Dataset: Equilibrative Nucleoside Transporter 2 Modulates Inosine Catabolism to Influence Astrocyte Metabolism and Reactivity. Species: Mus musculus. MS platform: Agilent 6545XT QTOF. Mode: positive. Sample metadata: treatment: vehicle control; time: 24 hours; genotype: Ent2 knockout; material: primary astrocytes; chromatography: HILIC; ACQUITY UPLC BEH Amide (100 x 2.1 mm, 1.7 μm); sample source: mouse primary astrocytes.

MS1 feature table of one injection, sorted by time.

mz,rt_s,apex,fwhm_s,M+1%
266.865,262,3.0e2,8,-
438.722,262,2.6e2,5,-
588.189,263,6.1e2,6,-
157.170,263,2.5e2,6,-
125.071,263,3.6e2,15,-
356.777,264,3.3e2,9,-
186.197,264,4.6e2,35,-
422.749,264,3.4e2,9,-
381.079,265,1.1e3,5,-
172.181,265,8.9e2,74,-
436.724,265,6.3e2,33,-
122.097,265,3.2e2,8,-
75.092,267,4.4e2,7,-
96.081,267,7.3e2,77,-
79.054,268,3.1e2,5,-
215.139,269,4.8e2,7,-
88.040,269,2.8e2,2,-
290.134,269,6.8e2,3,-
483.037,270,9.1e2,4,-
499.010,270,8.8e2,3,-
430.013,270,3.8e2,2,-
308.092,270,3.5e2,2,-
348.068,270,1.0e3,3,-
262.129,270,9.8e2,4,-
219.025,270,9.4e2,3,-
392.057,270,7.2e2,3,-
294.058,270,5.7e2,2,-
520.993,270,5.4e2,3,-
536.966,270,3.8e2,2,-
496.995,271,5.2e2,3,-
296.065,271,4.6e2,5,-
292.041,271,4.4e2,3,-
358.053,271,3.5e2,2,-
481.021,271,6.0e2,3,-
122.097,271,2.8e2,4,-
296.116,272,5.3e2,6,-
653.925,272,3.9e2,2,-
430.962,272,1.1e3,3,-
241.130,272,9.9e2,5,-
207.998,272,8.7e2,3,-
446.935,272,8.3e2,3,-
113.023,272,5.9e2,3,-
57.034,272,5.3e2,3,-
192.025,272,5.0e2,2,-
131.034,272,4.0e2,2,-
247.952,272,3.6e2,3,-
484.891,272,2.9e2,3,-
229.980,273,8.9e2,4,-
468.918,273,7.9e2,4,-
452.944,273,6.4e2,3,-
414.988,273,6.3e2,3,-
637.952,273,3.9e2,2,-
263.926,273,3.8e2,3,-
129.102,273,5.8e2,14,-
79.054,273,4.0e2,13,-
165.054,273,3.6e2,7,-
354.778,275,4.4e2,2,-
420.751,275,4.3e2,2,-
213.208,275,3.0e2,11,-
338.805,276,5.8e2,3,-
298.812,276,5.0e2,3,-
282.839,276,4.3e2,2,-
157.169,276,2.9e2,5,-
162.900,276,4.5e2,3,-
100.076,276,3.4e2,10,-
465.333,277,3.4e2,11,-
347.084,278,9.0e2,4,-
440.887,278,4.7e2,3,-
249.911,278,3.4e2,2,-
140.126,278,2.9e2,8,-
215.964,279,1.1e3,4,-
88.039,279,7.6e2,4,-
74.024,279,7.1e2,3,-
402.931,279,6.4e2,3,-
386.956,279,6.0e2,3,-
424.913,279,5.6e2,2,-
193.983,279,3.9e2,2,-
209.956,279,9.0e2,3,-
81.913,279,6.2e2,65,-
233.937,279,4.3e2,2,-
418.905,279,3.8e2,2,-
95.060,280,6.0e2,18,-
265.070,280,4.2e2,3,-
111.079,280,3.7e2,16,-
303.025,280,3.5e2,3,-
210.087,281,1.1e3,5,-
287.051,281,2.7e2,3,-
181.109,281,1.3e3,5,-
198.087,281,6.5e2,4,-
93.044,281,3.0e2,3,-
122.097,282,3.3e2,3,-
162.076,282,9.4e2,3,-
384.115,282,3.6e2,2,-
70.066,283,6.7e2,46,-
99.044,283,4.5e2,4,-
55.018,283,3.8e2,2,-
465.333,283,2.6e2,4,-
156.102,283,1.1e3,4,-
245.113,283,8.1e2,3,-
91.054,283,3.8e2,21,-
130.142,284,1.3e3,73,-
157.169,284,3.2e2,4,-
55.054,285,4.6e2,44,-
420.751,285,4.9e2,23,-
436.725,285,3.6e2,19,-
178.874,286,9.6e2,26,-
354.779,286,6.2e2,10,-
122.097,286,4.0e2,41,-
123.092,286,3.0e2,6,-
139.095,287,3.2e2,4,-
121.065,287,2.7e2,4,-
298.813,287,7.8e2,23,-
108.081,287,3.2e2,5,-
119.088,287,3.0e2,5,-
314.786,287,2.7e2,3,-
338.806,288,7.1e2,19,-
249.108,288,1.1e3,3,-
120.065,288,9.3e2,3,-
130.050,288,3.9e2,10,-
200.095,289,5.7e2,49,-
404.777,289,4.8e2,23,-
139.075,289,3.1e2,5,-
222.113,290,5.4e2,71,-
103.955,290,4.6e2,19,-
165.054,290,4.3e2,15,-
156.149,291,5.8e2,75,-
109.076,291,4.8e2,76,-
75.092,291,4.5e2,34,-
346.047,291,7.5e2,3,-
447.985,291,3.7e2,2,-
140.126,291,2.6e2,3,-
308.091,292,8.0e2,3,-
100.113,292,5.4e2,6,-
330.073,292,5.1e2,2,-
186.197,292,2.7e2,5,-
436.138,292,7.7e2,4,-
196.857,292,4.7e2,3,-
124.076,292,4.1e2,22,-
112.076,292,2.4e2,5,-
125.107,293,1.1e3,76,-
139.051,293,3.9e2,13,-
261.174,293,9.5e2,25,-
101.060,293,3.0e2,3,-
322.831,294,4.2e2,22,-
79.054,294,3.9e2,4,-
147.169,295,8.7e2,35,-
98.975,295,7.3e2,43,-
77.038,295,5.2e2,72,-
78.985,295,3.6e2,17,-
122.081,295,2.9e2,2,-
91.054,296,4.4e2,12,-
266.865,296,3.0e2,3,-
162.899,296,5.4e2,26,-
286.213,297,3.2e2,10,-
471.103,297,9.4e2,3,-
186.197,297,3.0e2,8,-
144.927,298,1.2e3,25,-
79.054,298,3.1e2,3,-
128.070,299,2.8e2,5,-
100.076,299,3.7e2,10,-
246.181,299,3.0e2,4,-
159.168,300,8.9e2,37,-
169.085,300,3.8e2,3,-
103.955,300,5.8e2,33,-
213.208,300,3.2e2,8,-
99.099,301,5.5e2,77,-
423.981,301,4.4e2,2,-
426.047,301,1.2e3,3,-
468.093,301,1.0e3,3,-
386.025,301,8.2e2,3,-
370.052,301,7.5e2,4,-
445.963,301,3.9e2,2,-
157.169,301,3.3e2,9,-
408.008,302,5.3e2,4,-
119.035,302,3.8e2,3,-
515.154,302,6.2e2,3,-
282.839,303,6.2e2,24,-
58.065,303,1.2e3,37,-
110.096,303,1.0e3,75,-
142.142,304,6.0e2,74,-
165.054,304,4.1e2,10,-
320.218,306,4.9e2,6,-
251.982,306,2.6e2,3,-
668.025,306,9.8e2,4,-
705.980,306,5.6e2,3,-
652.051,306,4.2e2,2,-
465.333,306,3.2e2,8,-
116.107,307,9.7e2,45,-
95.086,307,6.5e2,28,-
78.985,307,5.4e2,25,-
121.101,307,4.1e2,43,-
182.081,307,2.8e2,6,-
375.098,307,1.3e3,4,-
683.998,307,8.4e2,3,-
186.075,307,6.6e2,3,-
702.069,307,4.7e2,3,-
333.195,307,4.7e2,7,-
91.054,307,4.4e2,25,-
429.240,307,4.3e2,60,-
686.096,307,3.9e2,2,-
446.134,307,3.8e2,4,-
402.097,307,3.5e2,3,-
258.110,308,1.4e3,3,-
123.055,308,1.1e3,4,-
86.060,308,6.8e2,44,-
463.317,308,5.2e2,56,-
104.071,308,5.1e2,16,-
128.070,308,4.1e2,8,-
115.076,308,4.0e2,18,-
156.077,308,3.7e2,2,-
79.054,308,3.6e2,2,-
212.842,308,7.8e2,4,-
322.259,308,5.5e2,22,-
109.101,308,4.5e2,47,-
169.086,308,4.4e2,8,-
137.097,308,3.2e2,12,-
337.141,308,2.8e2,3,-
196.868,309,6.8e2,4,-
119.087,309,3.1e2,5,-
101.060,309,3.3e2,4,-
125.071,310,4.3e2,42,-
157.169,310,2.7e2,6,-
404.777,311,4.7e2,2,-
94.930,311,4.1e2,3,-
162.899,311,4.0e2,4,-
338.806,311,3.6e2,3,-
354.778,311,2.6e2,3,-
266.865,311,4.3e2,2,-
144.927,312,1.1e3,5,-
282.839,312,4.4e2,3,-
152.070,312,4.1e2,24,-
127.074,312,3.7e2,7,-
95.060,312,3.3e2,6,-
298.813,312,5.5e2,3,-
251.982,312,3.1e2,3,-
73.085,313,1.1e3,7,-
138.066,313,6.4e2,44,-
511.095,314,1.2e3,4,-
527.069,314,1.2e3,4,-
384.980,314,7.8e2,2,-
347.025,314,5.8e2,2,-
400.954,314,5.3e2,2,-
59.061,314,5.0e2,44,-
264.039,314,3.8e2,2,-
155.070,314,3.4e2,6,-
109.064,314,3.0e2,6,-
325.043,314,1.0e3,2,-
184.073,314,8.7e2,5,-
111.080,314,4.7e2,21,-
425.362,314,3.0e2,3,-
437.302,315,5.2e2,60,-
124.076,315,3.8e2,6,-
111.044,315,3.2e2,7,-
375.098,315,1.1e3,11,-
446.135,315,5.7e2,8,-
304.161,315,5.1e2,2,-
490.224,315,4.3e2,2,-
113.060,315,4.2e2,23,-
139.075,315,3.1e2,2,-
180.088,316,6.1e2,2,-
461.034,316,1.3e3,3,-
234.025,316,1.3e3,3,-
194.033,316,1.2e3,3,-
656.094,316,8.1e2,2,-
672.068,316,7.5e2,2,-
98.001,316,6.0e2,2,-
269.944,316,4.2e2,3,-
148.060,316,3.0e2,2,-
694.051,317,4.5e2,2,-
314.056,317,4.4e2,2,-
227.126,317,3.8e2,2,-
402.097,317,3.7e2,7,-
298.096,317,7.6e2,4,-
564.081,317,7.0e2,3,-
548.107,317,5.4e2,2,-
253.970,317,4.4e2,3,-
170.033,317,4.3e2,3,-
99.044,317,3.6e2,21,-
196.877,318,5.6e2,5,-
139.095,318,3.0e2,3,-
121.040,318,2.5e2,4,-
212.851,318,3.9e2,4,-
55.054,319,5.2e2,7,-
147.169,320,6.3e2,6,-
153.138,320,4.1e2,5,-
152.070,320,4.1e2,3,-
103.086,320,3.9e2,17,-
178.873,320,3.4e2,3,-
324.059,320,1.3e3,3,-
112.051,320,1.2e3,3,-
447.066,320,1.1e3,3,-
362.015,320,6.6e2,4,-
346.040,320,6.6e2,2,-
359.123,320,3.4e2,9,-
101.060,320,3.0e2,7,-
424.964,321,8.9e2,4,-
167.107,321,6.1e2,22,-
446.947,321,6.0e2,3,-
142.142,321,3.9e2,5,-
408.991,321,1.2e3,4,-
349.054,321,1.1e3,4,-
357.123,321,8.0e2,6,-
122.081,321,5.3e2,12,-
430.973,321,4.8e2,3,-
79.054,321,4.1e2,13,-
182.117,321,3.5e2,2,-
153.091,321,3.5e2,20,-
393.017,322,5.1e2,2,-
155.069,322,3.1e2,3,-
176.875,322,1.1e3,6,-
144.927,322,7.3e2,5,-
128.126,322,4.2e2,5,-
124.077,322,3.8e2,3,-
99.081,323,1.3e3,64,-
125.071,323,3.8e2,10,-
121.040,323,2.6e2,2,-
116.071,323,6.5e2,4,-
139.051,323,4.3e2,29,-
139.075,323,3.0e2,2,-
201.102,324,7.5e2,41,-
200.094,324,3.9e2,8,-
100.076,324,3.5e2,9,-
294.854,324,9.0e2,2,-
112.076,324,3.7e2,23,-
174.896,325,1.2e3,7,-
142.947,325,6.2e2,3,-
278.880,325,4.3e2,7,-
158.922,325,8.9e2,8,-
280.963,326,7.9e2,5,-
302.923,326,4.5e2,4,-
416.859,327,6.7e2,5,-
400.900,327,4.7e2,5,-
256.899,327,3.9e2,2,-
116.011,327,3.7e2,3,-
80.974,327,3.4e2,3,-
454.815,327,4.3e2,4,-
196.962,328,3.3e2,2,-
450.017,329,1.2e3,4,-
348.070,329,8.4e2,3,-
512.039,329,4.2e2,2,-
155.070,330,3.6e2,10,-
165.054,331,2.5e2,2,-
223.977,331,1.1e3,19,-
324.059,331,5.6e2,2,-
164.008,332,1.3e3,5,-
179.982,333,1.3e3,5,-
137.097,333,3.6e2,9,-
283.046,333,1.2e3,3,-
149.024,333,9.1e2,15,-
321.000,333,7.2e2,3,-
399.347,333,5.7e2,63,-
342.982,333,2.9e2,2,-
305.027,334,1.1e3,4,-
120.966,334,6.4e2,6,-
185.990,334,4.9e2,6,-
91.054,334,4.7e2,16,-
132.076,334,4.5e2,12,-
532.186,334,3.8e2,2,-
201.964,335,1.1e3,8,-
182.081,335,3.9e2,11,-
115.076,335,3.8e2,11,-
217.938,335,7.9e2,7,-
121.102,335,4.4e2,14,-
299.940,335,4.1e2,6,-
111.044,335,3.5e2,13,-
277.103,335,3.2e2,2,-
152.070,336,3.6e2,7,-
111.080,336,5.3e2,16,-
130.050,336,4.2e2,8,-
250.987,336,3.7e2,18,-
211.038,337,4.9e2,2,-
251.982,337,4.3e2,21,-
123.117,337,3.0e2,7,-
84.045,337,7.3e2,11,-
346.126,337,5.4e2,3,-
139.075,337,3.8e2,14,-
128.070,337,3.1e2,6,-
153.091,338,4.7e2,11,-
100.076,338,3.5e2,6,-
152.057,338,4.7e2,2,-
138.066,338,4.5e2,14,-
124.076,338,3.9e2,10,-
139.051,339,4.9e2,11,-
113.060,339,4.1e2,14,-
180.904,339,3.8e2,4,-
59.061,339,3.7e2,12,-
122.081,339,3.1e2,4,-
212.851,339,3.0e2,4,-
278.880,340,6.7e2,5,-
294.854,340,6.5e2,6,-
158.922,340,5.1e2,8,-
99.044,340,4.7e2,15,-
109.101,340,4.3e2,14,-
104.071,340,3.5e2,6,-
174.896,340,8.5e2,7,-
201.102,340,6.8e2,13,-
110.071,340,6.5e2,14,-
142.947,340,4.7e2,6,-
165.054,340,4.0e2,8,-
107.086,340,3.7e2,11,-
